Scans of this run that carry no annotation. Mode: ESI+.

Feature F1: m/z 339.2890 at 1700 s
{"mzs": [56.9551, 69.0430, 81.0400, 83.0800, 95.1340, 97.0291, 109.1080, 121.1350, 135.0961, 339.2921], "intensities": [396, 471, 271, 435, 364, 351, 219, 222, 211, 999]}

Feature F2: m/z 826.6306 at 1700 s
{"mzs": [86.0790, 124.9540, 184.0291, 185.0640, 186.0150, 645.5350, 769.5160], "intensities": [65, 21, 999, 238, 95, 132, 78]}

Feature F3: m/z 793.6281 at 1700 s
{"mzs": [86.0871, 125.0090, 184.0421, 185.0680, 186.0421, 186.9850, 315.2860, 316.3120, 652.5931, 734.5001], "intensities": [52, 26, 999, 217, 156, 51, 44, 65, 45, 34]}

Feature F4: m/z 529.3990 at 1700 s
{"mzs": [86.0990, 102.0411, 105.0900, 184.0870, 185.0210, 369.2550, 418.0561, 474.2411, 495.0570, 512.3600], "intensities": [46, 46, 223, 999, 260, 160, 24, 42, 26, 187]}

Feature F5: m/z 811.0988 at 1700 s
{"mzs": [86.1050, 125.0491, 146.9330, 184.0670, 185.0921, 606.5920, 628.6071, 752.6030], "intensities": [80, 29, 118, 999, 129, 78, 161, 110]}

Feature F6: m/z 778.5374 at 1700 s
{"mzs": [95.0451, 146.9490, 184.0051, 361.2591, 387.3651, 389.3911, 392.2680, 418.3820, 595.5710, 637.5530], "intensities": [205, 180, 564, 638, 999, 170, 264, 478, 163, 210]}

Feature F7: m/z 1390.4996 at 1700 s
{"mzs": [574.7661, 605.6500, 606.8140, 616.6760, 617.0740, 648.7761, 675.9900, 698.7860, 699.1760, 726.8591], "intensities": [657, 702, 489, 613, 497, 939, 999, 795, 785, 806]}

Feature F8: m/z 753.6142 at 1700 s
{"mzs": [81.0421, 146.9400, 184.0500, 265.1920, 362.3380, 467.2780, 605.5790, 627.6050, 692.5790, 751.6510], "intensities": [31, 797, 231, 31, 24, 37, 484, 999, 24, 242]}

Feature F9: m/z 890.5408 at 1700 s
{"mzs": [86.0610, 184.0901, 242.0860, 285.9590, 504.3921, 506.2490, 506.5951, 524.2380, 580.2430, 605.4950], "intensities": [134, 999, 201, 243, 288, 122, 133, 155, 229, 110]}

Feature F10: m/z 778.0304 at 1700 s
{"mzs": [184.0210, 386.7120, 387.2861, 428.8150, 470.8930, 512.9880, 528.7610, 718.0801, 761.1500, 761.5051], "intensities": [999, 353, 538, 530, 365, 747, 334, 505, 409, 535]}

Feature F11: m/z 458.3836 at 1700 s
{"mzs": [71.0391, 109.0310, 127.0570, 153.0631, 181.0870, 185.2390, 199.0470, 203.0090, 308.3100, 402.3000], "intensities": [111, 181, 999, 136, 343, 166, 220, 351, 848, 171]}

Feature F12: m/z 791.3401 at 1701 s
{"mzs": [86.0510, 184.1030, 185.0970, 186.0560, 187.0820, 314.3850, 315.3380, 651.5110, 775.3821], "intensities": [58, 999, 277, 249, 65, 196, 328, 22, 110]}

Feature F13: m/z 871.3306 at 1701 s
{"mzs": [86.0160, 146.9030, 184.0230, 314.3451, 495.0980, 501.1960, 540.9630, 688.4860, 812.5991, 854.2970], "intensities": [37, 36, 60, 999, 249, 24, 48, 37, 75, 200]}

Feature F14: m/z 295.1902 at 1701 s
{"mzs": [57.0080, 72.9921, 91.0240, 221.1100, 222.1750, 224.9980, 226.9850, 229.0310, 249.2151, 295.1910], "intensities": [85, 218, 220, 30, 22, 999, 159, 25, 21, 43]}

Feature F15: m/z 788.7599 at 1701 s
{"mzs": [183.8920, 185.9940, 504.4590, 506.4580, 524.4770, 605.6620], "intensities": [999, 28, 51, 52, 111, 55]}

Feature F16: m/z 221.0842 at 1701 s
{"mzs": [56.9831, 73.0320, 75.0220, 90.9731, 92.0760, 93.0760, 107.0930, 139.1420, 149.0311, 176.9981], "intensities": [45, 72, 42, 254, 44, 93, 59, 42, 999, 56]}

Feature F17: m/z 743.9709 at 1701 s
{"mzs": [184.0270, 412.8440, 427.6640, 454.9410, 469.8951, 496.8940, 511.8651, 526.1280, 538.9171, 620.9450], "intensities": [999, 320, 179, 191, 128, 156, 354, 112, 608, 578]}

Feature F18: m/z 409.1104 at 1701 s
{"mzs": [57.0040, 70.9301, 97.1100, 122.9821, 211.0270, 229.0600, 231.0801, 259.0810, 271.0210, 353.1140], "intensities": [62, 58, 87, 55, 89, 999, 69, 73, 845, 328]}

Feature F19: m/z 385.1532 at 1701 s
{"mzs": [148.9830, 166.9920, 221.1060, 223.0470, 225.0260, 226.1200, 227.0070, 239.0770, 246.0290, 300.8540], "intensities": [272, 273, 309, 566, 718, 348, 999, 274, 338, 418]}

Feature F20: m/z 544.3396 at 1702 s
{"mzs": [86.0290, 102.1030, 104.0210, 184.0370, 225.2180, 355.2990, 383.2640, 485.3910, 488.3721, 526.4020], "intensities": [53, 32, 379, 999, 26, 63, 60, 76, 38, 65]}

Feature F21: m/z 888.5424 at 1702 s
{"mzs": [86.0690, 104.1381, 184.0410, 267.8590, 268.1890, 284.0070, 573.2960, 605.5600, 632.3591, 705.6360], "intensities": [412, 248, 825, 336, 308, 871, 335, 374, 999, 226]}

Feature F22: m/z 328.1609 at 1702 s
{"mzs": [57.0680, 72.9041, 99.0400, 152.9601, 221.0750, 224.9780, 228.9170, 232.8531, 234.0170, 239.0220], "intensities": [122, 113, 268, 79, 705, 377, 73, 73, 81, 999]}

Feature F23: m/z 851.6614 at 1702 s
{"mzs": [184.0710, 185.0080, 186.1441, 668.6390, 792.5430], "intensities": [999, 153, 68, 130, 57]}

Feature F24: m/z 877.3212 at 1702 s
{"mzs": [86.0520, 184.0000, 314.3740, 627.6010, 751.6431, 810.6950, 860.1950, 861.4011, 861.9590], "intensities": [34, 92, 224, 37, 45, 73, 41, 999, 61]}

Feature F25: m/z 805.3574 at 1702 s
{"mzs": [86.0900, 146.9530, 184.0830, 552.2170, 600.5101, 608.3600, 621.5920, 622.4920, 746.5200, 788.4690], "intensities": [149, 166, 472, 85, 89, 107, 111, 999, 390, 88]}

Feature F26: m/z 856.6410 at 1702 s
{"mzs": [85.9891, 124.9670, 146.8930, 184.0591, 316.2780, 504.4310, 673.5961, 797.6370], "intensities": [106, 24, 31, 999, 63, 45, 182, 63]}

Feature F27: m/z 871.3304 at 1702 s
{"mzs": [86.1070, 104.0900, 183.9971, 268.0200, 314.2740, 315.3630, 494.9581, 506.3350, 689.5560, 855.3670], "intensities": [92, 43, 999, 63, 110, 108, 42, 35, 71, 38]}

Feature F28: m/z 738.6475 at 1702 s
{"mzs": [86.0980, 124.9471, 146.9201, 184.0730, 185.1451, 186.0640, 313.1620, 599.5610, 681.4891], "intensities": [29, 24, 30, 999, 260, 105, 39, 123, 32]}

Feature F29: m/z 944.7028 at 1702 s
{"mzs": [85.9730, 104.1010, 147.0291, 183.9940, 252.1700, 262.1950, 264.2360, 560.6030, 584.5400, 602.6240], "intensities": [47, 53, 59, 200, 126, 213, 999, 47, 228, 511]}

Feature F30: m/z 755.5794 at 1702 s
{"mzs": [71.0910, 86.0730, 184.0000, 185.0650, 186.0741, 570.6271, 614.6230], "intensities": [28, 44, 999, 299, 118, 89, 116]}

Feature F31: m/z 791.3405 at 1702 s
{"mzs": [86.0980, 184.0791, 185.0011, 186.0901, 186.9180, 314.2120, 315.3940, 316.3531, 652.7390, 776.1931], "intensities": [67, 999, 205, 160, 58, 26, 144, 144, 57, 54]}

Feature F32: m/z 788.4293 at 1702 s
{"mzs": [86.0750, 86.8750, 105.0070, 183.8920, 186.0150, 504.4500, 506.3880, 524.3990, 605.6531], "intensities": [21, 163, 49, 999, 25, 41, 40, 90, 43]}

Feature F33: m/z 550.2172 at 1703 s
{"mzs": [222.1110, 239.0350, 240.1940, 241.0441, 356.8450, 384.9620, 426.8380, 441.2240, 468.9130, 497.2650], "intensities": [286, 408, 477, 251, 434, 999, 870, 243, 722, 706]}

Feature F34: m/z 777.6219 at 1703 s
{"mzs": [146.9841, 184.0891, 185.0690, 314.3450, 317.3130, 385.2210, 386.1711, 594.5400, 653.5710, 760.3511], "intensities": [152, 999, 220, 78, 74, 94, 76, 96, 127, 198]}

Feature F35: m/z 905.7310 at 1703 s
{"mzs": [86.0221, 184.0151, 268.9341, 271.1561, 301.1670, 303.9030, 504.2101, 628.7220, 764.1340, 861.7820], "intensities": [185, 999, 164, 144, 184, 231, 138, 380, 139, 164]}

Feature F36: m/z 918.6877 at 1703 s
{"mzs": [184.0590, 224.2820, 236.1591, 254.1671, 264.2420, 504.4120, 558.2870, 558.6370, 560.5780, 576.6260], "intensities": [95, 89, 999, 103, 986, 52, 49, 144, 87, 429]}

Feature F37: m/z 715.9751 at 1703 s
{"mzs": [356.7410, 384.8491, 426.7701, 468.7810, 483.8321, 510.9290, 514.9360, 542.8901, 578.9070, 605.9760], "intensities": [494, 818, 883, 792, 311, 999, 322, 439, 616, 500]}

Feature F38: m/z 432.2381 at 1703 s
{"mzs": [68.9380, 80.9941, 91.0480, 119.0741, 133.1360, 135.1060, 281.2890, 355.2850, 362.0410, 415.0821], "intensities": [30, 31, 28, 999, 35, 330, 52, 27, 33, 38]}

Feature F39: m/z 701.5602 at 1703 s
{"mzs": [95.0770, 121.1151, 184.0851, 185.0930, 266.2350, 311.1960, 313.3401, 339.2700, 364.2910, 390.4300], "intensities": [69, 56, 813, 126, 49, 127, 403, 999, 217, 107]}

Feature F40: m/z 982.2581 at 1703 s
{"mzs": [149.0121, 222.9220, 225.1771, 284.9571, 299.1590, 354.9901, 358.8831, 359.4000, 370.8980, 429.1010], "intensities": [65, 103, 101, 222, 371, 999, 370, 86, 67, 169]}

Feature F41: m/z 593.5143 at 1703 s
{"mzs": [81.0230, 83.1121, 97.1150, 108.9730, 184.0140, 311.1620, 312.2260, 339.1940, 340.2890, 576.5560], "intensities": [214, 208, 180, 151, 164, 257, 328, 462, 474, 999]}

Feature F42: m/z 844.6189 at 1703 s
{"mzs": [85.9781, 147.0070, 184.0891, 264.2510, 280.2620, 646.6661, 661.5430, 664.6400, 682.7060, 785.6670], "intensities": [228, 148, 999, 272, 205, 659, 500, 733, 220, 808]}

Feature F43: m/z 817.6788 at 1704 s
{"mzs": [86.0480, 146.9450, 184.0461, 185.0150, 186.0170, 614.7190, 636.5850, 759.6401, 760.5961], "intensities": [71, 65, 999, 221, 58, 21, 146, 22, 301]}

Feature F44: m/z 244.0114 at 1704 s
{"mzs": [57.0220, 73.0060, 83.0390, 112.0920, 132.0100, 153.0680, 159.9640, 187.9570, 216.0520, 226.1380], "intensities": [52, 313, 999, 53, 44, 43, 227, 62, 73, 73]}

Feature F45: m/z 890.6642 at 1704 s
{"mzs": [86.0860, 184.0571, 241.9140, 281.8440, 285.9900, 314.2640, 504.4731, 506.3670, 524.2491, 580.3110], "intensities": [81, 999, 113, 70, 144, 104, 225, 146, 90, 174]}

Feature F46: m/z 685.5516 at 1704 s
{"mzs": [184.0370, 354.9451, 358.9970, 360.0100, 411.3690, 412.2810, 430.1360, 538.4410, 570.6030, 685.5430], "intensities": [149, 63, 83, 104, 54, 88, 81, 68, 753, 999]}

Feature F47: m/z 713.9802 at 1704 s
{"mzs": [354.6660, 382.9590, 424.8400, 439.8400, 466.9860, 481.8831, 508.7350, 509.0941, 576.9531, 604.0070], "intensities": [694, 652, 694, 466, 757, 685, 668, 738, 999, 424]}

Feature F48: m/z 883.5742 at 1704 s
{"mzs": [86.1230, 104.0510, 184.0401, 236.0871, 283.9420, 484.0970, 618.3091, 618.6650, 847.6461, 865.5960], "intensities": [219, 100, 999, 102, 186, 135, 97, 163, 199, 104]}

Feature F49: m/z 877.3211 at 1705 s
{"mzs": [147.0090, 184.0001, 315.3501, 580.3670, 606.4560, 611.8290, 696.6310, 752.5920, 811.7110, 862.3281], "intensities": [115, 354, 156, 116, 92, 90, 92, 255, 145, 999]}

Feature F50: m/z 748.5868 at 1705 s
{"mzs": [86.0061, 147.0450, 184.0370, 184.9930, 186.0480, 385.3920, 584.6680, 624.6400], "intensities": [35, 36, 999, 179, 51, 24, 22, 474]}

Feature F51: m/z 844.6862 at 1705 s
{"mzs": [86.0910, 146.9660, 184.0930, 264.2520, 280.2430, 646.7790, 661.5010, 664.6641, 682.6700, 785.6620], "intensities": [143, 153, 770, 165, 222, 999, 370, 558, 174, 445]}

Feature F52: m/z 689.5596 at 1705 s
{"mzs": [184.0420, 521.2911, 577.3801, 633.4670, 671.8251], "intensities": [999, 131, 201, 129, 21]}

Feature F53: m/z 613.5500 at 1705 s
{"mzs": [67.0221, 69.0470, 71.0861, 81.0391, 85.0760, 95.0660, 97.0881, 109.0731, 119.0410, 203.2370], "intensities": [38, 49, 999, 77, 776, 72, 43, 42, 41, 56]}

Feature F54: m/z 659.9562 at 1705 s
{"mzs": [396.8000, 397.6900, 409.7250, 451.8810, 467.0330, 493.9311, 508.8210, 523.2350, 535.8630, 617.8331], "intensities": [157, 196, 162, 358, 191, 358, 813, 148, 999, 662]}

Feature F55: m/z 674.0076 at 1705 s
{"mzs": [382.0421, 423.8280, 426.3090, 437.8050, 465.9601, 507.9630, 522.8710, 550.1570, 572.7540, 602.2891], "intensities": [482, 646, 302, 276, 324, 999, 964, 667, 320, 261]}

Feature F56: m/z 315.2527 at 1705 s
{"mzs": [54.9280, 56.9800, 81.0380, 102.0270, 121.1490, 139.0910, 160.0271, 204.1120, 216.1590, 227.1591], "intensities": [532, 606, 519, 425, 321, 436, 210, 250, 999, 228]}

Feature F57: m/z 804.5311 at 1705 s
{"mzs": [146.9340, 184.0350, 495.2801, 496.2520, 552.3190, 600.5370, 608.3710, 622.5960, 664.4730, 746.4650], "intensities": [137, 437, 160, 149, 216, 180, 288, 999, 120, 330]}

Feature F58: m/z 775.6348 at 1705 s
{"mzs": [86.0741, 147.0051, 184.1290, 185.1060, 314.3160, 314.9650, 315.3510, 570.5990, 592.6061, 716.5630], "intensities": [59, 111, 699, 146, 624, 45, 999, 79, 168, 130]}

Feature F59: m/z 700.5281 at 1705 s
{"mzs": [167.1140, 221.0520, 225.0550, 239.0580, 240.1040, 241.1400, 297.1610, 298.9320, 337.3940, 364.1721], "intensities": [275, 380, 373, 445, 216, 238, 306, 230, 999, 316]}

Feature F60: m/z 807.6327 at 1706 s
{"mzs": [86.0960, 146.9731, 184.1021, 185.0381, 604.5570, 625.6500, 626.6750, 750.5840], "intensities": [63, 35, 999, 126, 22, 23, 116, 66]}

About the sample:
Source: Homo sapiens
Acquired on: Orbitrap Eclipse
Sample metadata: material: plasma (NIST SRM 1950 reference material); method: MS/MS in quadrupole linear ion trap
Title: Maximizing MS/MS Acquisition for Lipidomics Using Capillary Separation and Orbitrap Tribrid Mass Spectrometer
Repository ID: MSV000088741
